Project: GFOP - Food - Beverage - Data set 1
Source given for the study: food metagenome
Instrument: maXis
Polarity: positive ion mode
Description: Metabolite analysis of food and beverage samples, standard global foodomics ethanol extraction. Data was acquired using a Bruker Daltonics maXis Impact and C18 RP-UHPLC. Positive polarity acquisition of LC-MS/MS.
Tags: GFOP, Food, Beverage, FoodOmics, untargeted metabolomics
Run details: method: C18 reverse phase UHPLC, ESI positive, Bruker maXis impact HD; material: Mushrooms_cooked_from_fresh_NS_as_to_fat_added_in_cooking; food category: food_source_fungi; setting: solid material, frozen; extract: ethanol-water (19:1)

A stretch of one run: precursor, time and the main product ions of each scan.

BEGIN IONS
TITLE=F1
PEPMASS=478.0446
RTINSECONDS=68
74.0069 11
107.9941 11
119.9946 11
123.9468 10
130.0483 20
131.0438 9
138.9880 15
145.0600 10
153.9808 7
155.0428 13
156.0487 5
160.0047 8
170.9589 6
177.0332 63
189.0334 7
199.0701 6
199.9879 12
202.9341 14
205.9701 5
205.9948 20
223.0178 8
245.9730 100
246.9763 7
247.9704 24
251.9811 18
349.0011 40
350.9970 10
403.0168 20
END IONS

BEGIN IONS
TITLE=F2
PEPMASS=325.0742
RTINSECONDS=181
70.0662 3
128.0618 22
129.0697 29
129.1035 2
130.0709 3
144.0571 3
145.0658 6
151.0357 5
155.0581 7
157.0645 38
158.0691 6
173.0609 13
185.0602 100
186.0638 10
203.0674 3
215.1374 2
229.1582 5
307.1134 3
END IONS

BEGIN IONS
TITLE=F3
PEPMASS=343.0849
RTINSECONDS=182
107.0483 2
117.0684 3
128.0611 8
129.0392 2
129.0701 16
131.0466 3
133.0286 3
144.0571 3
145.0641 20
146.0688 2
147.0799 7
151.0389 28
152.0423 3
155.0594 7
157.0335 4
157.0651 34
158.0704 3
159.0776 4
161.0599 2
173.0599 33
174.0655 4
175.0750 21
176.0769 3
185.0601 100
186.0627 11
191.0724 4
203.0699 14
239.0555 4
END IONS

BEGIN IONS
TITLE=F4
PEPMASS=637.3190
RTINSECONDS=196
70.0660 6
129.1019 6
171.1138 27
175.1088 5
181.0967 20
182.0816 11
185.0934 6
199.1075 42
200.1104 5
203.1020 20
264.1314 4
265.1168 11
282.1449 40
283.1292 39
284.1330 7
300.1564 15
318.1685 8
348.1509 5
366.1652 4
384.1750 12
438.2368 6
445.2094 11
456.2505 7
463.2195 11
481.2299 100
482.2330 30
483.2284 4
637.3239 7
END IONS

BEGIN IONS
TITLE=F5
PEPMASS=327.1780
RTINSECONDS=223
209.1131 5
309.1705 12
310.1715 8
325.1642 28
327.1780 100
END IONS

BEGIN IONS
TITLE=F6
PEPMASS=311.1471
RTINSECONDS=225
120.0793 16
136.0744 9
149.0626 13
171.0267 24
173.0428 50
179.1035 48
309.1686 10
311.1500 100
END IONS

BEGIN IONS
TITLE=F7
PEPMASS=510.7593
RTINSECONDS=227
72.0800 3
86.0991 4
115.0886 3
120.0808 100
121.0839 8
136.0764 9
143.1160 3
155.0816 4
156.1063 3
177.1014 22
184.0957 3
197.1036 6
201.1227 25
205.0916 3
223.1083 3
237.1240 12
251.1025 21
257.1747 3
279.0946 4
312.1277 8
312.1678 3
326.1500 3
329.1560 3
370.2513 3
383.1607 3
400.2008 3
442.2452 3
485.2776 10
END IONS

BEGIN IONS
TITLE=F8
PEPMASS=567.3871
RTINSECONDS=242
126.0552 2
183.1505 2
211.1441 2
263.1394 5
295.1882 100
296.1913 16
297.1980 2
360.1915 11
361.1963 3
457.2440 8
END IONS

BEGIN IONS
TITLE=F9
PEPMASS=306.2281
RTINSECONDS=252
93.0702 37
127.1093 68
137.0961 90
149.0974 89
155.1062 39
167.1083 100
223.1681 47
269.1750 58
END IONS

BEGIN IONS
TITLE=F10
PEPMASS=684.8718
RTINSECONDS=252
86.0960 25
129.1017 17
157.0984 17
212.1008 26
213.0880 9
215.1403 17
227.1036 15
229.1210 12
230.1109 10
242.1107 16
246.1433 26
270.1797 21
280.1630 8
284.1205 8
326.1728 24
343.1993 100
344.1968 17
355.1970 17
367.1633 16
371.2261 14
385.1707 19
427.2301 11
511.2841 18
529.3050 11
622.0264 10
624.3713 13
642.3942 12
643.3822 8
END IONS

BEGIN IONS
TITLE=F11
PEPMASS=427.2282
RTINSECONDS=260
120.0839 11
277.1758 5
293.1724 18
295.1885 28
296.1944 8
425.2151 38
427.2295 100
END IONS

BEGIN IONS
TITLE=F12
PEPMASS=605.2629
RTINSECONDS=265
129.1025 2
136.0741 4
229.1518 4
293.1707 6
295.1881 100
296.1915 16
297.1943 3
332.9992 3
333.0635 98
334.0663 24
335.0653 6
550.7075 2
END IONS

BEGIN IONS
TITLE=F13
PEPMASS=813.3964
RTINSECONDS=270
70.0638 5
136.0759 47
137.0807 6
167.0822 6
173.0926 100
173.1296 32
174.0935 6
185.0907 8
201.1230 25
266.1475 5
274.1411 12
284.1622 7
330.1460 4
359.1725 11
364.1888 18
427.2245 4
429.2244 8
503.2624 5
629.3304 10
631.8049 12
632.3046 11
647.3492 8
713.2689 5
713.3407 12
713.8320 12
714.3400 5
785.3804 10
END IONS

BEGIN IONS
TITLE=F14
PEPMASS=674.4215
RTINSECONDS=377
142.0217 2
186.0701 4
201.0938 14
202.0977 3
245.0826 100
246.0884 17
247.0827 6
END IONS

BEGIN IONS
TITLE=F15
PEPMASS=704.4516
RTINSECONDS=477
184.0727 100
185.0776 6
704.4589 10
END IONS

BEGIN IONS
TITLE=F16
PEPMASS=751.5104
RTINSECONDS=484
165.0925 3
291.2260 3
751.5197 100
END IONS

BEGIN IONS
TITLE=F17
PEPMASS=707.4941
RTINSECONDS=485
184.0729 2
247.2086 2
291.2362 2
707.4935 100
END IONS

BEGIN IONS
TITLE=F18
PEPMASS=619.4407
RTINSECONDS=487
269.9372 3
289.9460 4
290.9278 2
291.9408 2
309.9517 3
311.9444 2
331.9550 9
333.9530 3
351.9583 7
353.9575 4
354.9416 2
371.9657 3
373.9636 3
393.9721 16
395.9702 3
413.9776 15
414.9656 2
415.9716 12
455.9889 15
457.9843 5
475.9943 20
477.9901 34
478.9897 5
494.0075 3
540.0060 100
541.0140 6
558.0161 35
619.4399 94
END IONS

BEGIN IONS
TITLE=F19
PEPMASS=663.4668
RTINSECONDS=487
622.0284 3
663.4670 100
END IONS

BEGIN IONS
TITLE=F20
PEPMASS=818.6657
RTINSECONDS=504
264.2456 5
280.2623 9
298.2762 12
674.6434 8
692.6548 100
693.6600 52
694.6653 13
END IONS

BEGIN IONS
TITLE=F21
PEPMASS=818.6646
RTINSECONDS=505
184.0711 6
262.2574 9
280.2644 10
298.2754 14
674.6482 5
692.6545 100
693.6577 50
694.6591 12
END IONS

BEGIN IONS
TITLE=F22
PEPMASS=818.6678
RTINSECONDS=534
184.0755 8
245.2235 4
262.2536 5
263.2361 2
280.2639 9
281.2699 6
298.2339 4
298.2731 16
299.2747 3
674.6463 4
675.6504 4
692.6556 100
693.6603 50
694.6606 12
END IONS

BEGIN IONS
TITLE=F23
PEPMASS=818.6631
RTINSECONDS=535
184.0756 4
262.2535 6
263.2335 3
280.2670 7
298.2737 12
299.2742 4
631.5685 3
674.6498 5
675.6500 5
692.6554 100
693.6581 57
694.6629 15
695.6590 4
END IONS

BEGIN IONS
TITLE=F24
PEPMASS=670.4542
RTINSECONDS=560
622.0266 5
667.4035 6
670.4561 100
END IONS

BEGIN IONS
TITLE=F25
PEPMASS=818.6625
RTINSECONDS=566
184.0717 7
245.2317 3
262.2527 6
263.2419 3
280.2639 10
281.2671 3
298.2764 14
412.4117 2
674.6425 3
675.6335 3
692.4913 2
692.6578 100
693.5410 2
693.6599 53
694.6663 11
695.6695 2
END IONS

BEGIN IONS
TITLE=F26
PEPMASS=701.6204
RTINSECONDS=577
51.0532 3
117.0688 2
131.0875 4
145.1002 2
173.1294 4
261.2216 3
355.3010 10
367.3039 3
368.2985 2
384.3282 100
385.3303 33
386.3345 4
401.3554 50
402.3594 20
573.4911 8
574.4946 4
575.5095 9
576.5065 3
601.5241 3
665.6000 31
666.6008 16
667.6100 6
698.4684 9
698.9710 9
699.4749 18
699.9782 11
END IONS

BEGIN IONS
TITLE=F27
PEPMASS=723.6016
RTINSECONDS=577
148.9972 13
575.5042 5
595.4699 17
596.4830 6
597.4755 5
599.5093 8
721.4863 7
723.6035 100
END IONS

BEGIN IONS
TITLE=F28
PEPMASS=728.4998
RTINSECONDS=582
599.5013 12
600.5026 4
601.5192 8
603.5371 4
728.4998 100
END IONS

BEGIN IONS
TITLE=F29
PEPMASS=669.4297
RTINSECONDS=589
573.4897 5
646.4316 8
646.9248 6
667.4025 16
669.4339 100
END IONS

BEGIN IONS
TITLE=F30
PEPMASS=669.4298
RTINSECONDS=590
298.2692 6
313.2747 5
533.3300 5
575.4981 4
646.4246 8
646.9350 5
667.4029 18
669.4315 100
END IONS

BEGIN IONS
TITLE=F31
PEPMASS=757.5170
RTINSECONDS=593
149.1345 4
184.0737 37
629.5497 5
631.5629 4
664.6282 6
755.4591 15
757.5212 100
END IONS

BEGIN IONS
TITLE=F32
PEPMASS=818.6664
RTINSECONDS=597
184.0718 6
262.2538 5
263.2371 2
280.2619 9
281.2697 2
298.2750 13
299.2804 2
674.6450 4
675.6516 3
692.6570 100
693.6607 43
694.6638 15
695.6722 2
END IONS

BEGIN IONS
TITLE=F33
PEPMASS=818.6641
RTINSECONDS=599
148.9971 2
184.0726 7
262.2560 5
280.2634 10
298.2741 15
299.2780 4
674.6448 4
675.6489 4
692.6566 100
693.6583 57
694.6649 13
695.6744 3
800.6526 2
816.5569 2
END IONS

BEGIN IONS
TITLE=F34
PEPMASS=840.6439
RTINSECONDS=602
148.9983 7
184.0724 14
190.9053 4
305.2459 9
659.6171 4
714.6389 56
715.6469 21
716.6481 8
840.6434 100
END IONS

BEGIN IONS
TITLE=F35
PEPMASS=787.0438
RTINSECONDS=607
175.1420 2
183.0381 5
184.0740 46
185.0741 4
298.2740 3
317.2472 3
397.3725 2
601.5139 2
657.5832 4
658.5781 2
659.5966 26
660.6060 9
661.6042 3
662.6195 3
664.6202 9
665.6299 4
666.6351 2
686.5954 3
784.5779 3
785.5182 6
787.0419 100
END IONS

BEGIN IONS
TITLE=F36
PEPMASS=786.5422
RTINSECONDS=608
157.1050 1
184.0732 18
273.1830 1
298.2702 1
337.2736 1
397.3649 1
398.3679 1
563.3716 1
657.5889 2
658.5934 2
659.5970 13
660.6013 5
664.6338 3
665.6342 1
685.6097 2
738.5078 1
784.5890 1
786.5397 100
END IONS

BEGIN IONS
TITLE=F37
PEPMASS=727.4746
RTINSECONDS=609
123.1145 3
148.9975 3
183.0424 5
261.2217 3
339.2863 4
599.5012 16
600.5074 9
601.5190 14
602.5307 5
603.5380 6
604.5352 3
704.4697 5
704.9498 4
704.9870 3
724.4952 3
727.4728 100
END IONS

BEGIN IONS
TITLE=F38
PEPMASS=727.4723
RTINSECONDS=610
148.9983 3
183.0412 3
261.2215 2
263.2351 3
339.2943 3
341.3055 2
475.2919 2
598.4856 4
599.5091 18
600.5087 6
601.5260 8
602.5254 4
603.5369 4
704.4646 6
704.9618 5
705.4728 3
725.5045 3
727.4736 100
END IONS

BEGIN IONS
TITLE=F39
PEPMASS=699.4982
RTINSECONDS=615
95.0871 6
96.0880 6
109.1032 6
123.1180 9
155.0087 5
183.0419 15
239.2339 14
261.2199 13
263.2399 9
313.2764 16
331.2166 5
337.2650 7
573.4883 100
574.4925 49
575.5062 47
576.5106 12
599.5078 16
601.5177 7
603.5363 8
END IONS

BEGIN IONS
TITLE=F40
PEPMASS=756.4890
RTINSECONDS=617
184.0729 9
533.3268 3
573.4933 4
629.5490 8
631.5632 5
733.4805 5
733.9887 3
756.4927 100
END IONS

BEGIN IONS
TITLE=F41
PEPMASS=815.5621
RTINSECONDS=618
148.9987 3
184.0737 37
185.0733 3
263.2311 2
280.2639 8
298.2741 10
299.2755 3
674.6509 5
685.6031 5
686.6143 11
687.6226 5
692.6562 87
693.6605 30
694.6547 2
812.6208 3
815.5610 100
END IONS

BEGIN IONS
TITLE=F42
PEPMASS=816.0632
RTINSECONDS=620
148.9957 2
184.0727 24
185.0744 1
262.2534 2
280.2657 3
298.2745 9
337.1073 4
674.6412 3
675.6432 1
686.6116 6
687.6196 4
692.5201 2
692.6578 71
693.6592 22
694.6633 4
800.6449 2
814.5532 7
816.0641 100
END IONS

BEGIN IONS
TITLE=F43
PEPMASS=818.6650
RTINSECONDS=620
148.9996 2
184.0740 3
262.2508 2
280.2655 5
298.2737 5
674.6508 3
692.6569 59
693.5847 3
693.6604 28
694.6613 6
815.0611 4
815.5620 100
816.0643 94
816.5630 44
817.0654 19
END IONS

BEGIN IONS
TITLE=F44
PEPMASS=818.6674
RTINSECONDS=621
148.9976 2
184.0714 5
280.2630 5
298.2757 8
692.6552 48
693.6599 29
694.6604 7
815.0543 6
815.5615 100
816.0633 100
816.5651 46
817.0668 20
END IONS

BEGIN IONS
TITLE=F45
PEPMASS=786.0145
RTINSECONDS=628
155.0118 2
183.0410 2
184.0741 21
200.1277 2
261.2220 2
263.2346 2
476.2919 2
591.3701 2
599.5050 3
649.4190 2
657.5854 6
658.5795 2
659.5946 24
660.5976 9
662.6040 3
664.6316 6
707.4604 2
762.5146 4
763.0070 3
786.0153 100
END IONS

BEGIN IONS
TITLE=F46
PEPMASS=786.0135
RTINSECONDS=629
99.0789 2
183.0435 3
184.0738 19
190.8991 2
263.2348 3
533.3264 2
591.3703 3
599.4990 2
657.5866 7
658.5798 4
659.6024 22
660.6052 11
661.6010 3
662.6060 2
664.6209 3
685.6157 2
762.5214 4
763.0220 5
786.0165 100
END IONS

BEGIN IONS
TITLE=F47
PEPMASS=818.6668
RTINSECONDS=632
108.0841 6
115.0761 3
117.0901 5
148.9978 3
184.0735 6
185.0774 3
262.2553 6
263.2408 4
280.2657 9
281.2600 3
298.2752 22
674.6473 5
692.6563 100
693.6613 54
694.6664 12
815.0460 5
815.5581 11
816.0559 10
816.1112 2
816.5759 3
END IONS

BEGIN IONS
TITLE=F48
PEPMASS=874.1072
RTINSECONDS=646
117.0910 1
175.1326 2
186.1261 1
447.2929 2
505.3451 2
506.3282 2
563.3755 2
621.4179 2
685.6243 1
872.5891 10
874.1053 100
END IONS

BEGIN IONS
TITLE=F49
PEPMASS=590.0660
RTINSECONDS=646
587.5537 7
590.0623 100
END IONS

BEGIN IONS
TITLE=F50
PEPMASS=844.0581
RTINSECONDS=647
87.0432 3
200.1216 2
261.1698 2
305.2413 2
337.1613 2
475.2773 2
533.3342 2
591.3777 2
657.5747 2
659.5902 3
714.6397 10
715.6345 3
716.6450 2
765.4985 3
820.5494 3
840.6457 11
841.5803 4
841.6488 9
844.0576 100
END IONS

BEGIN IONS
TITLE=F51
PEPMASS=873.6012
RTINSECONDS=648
157.1049 1
244.1654 1
389.2560 2
447.2920 1
505.3457 2
563.3827 1
621.4241 2
679.4660 1
685.6102 2
873.6047 100
END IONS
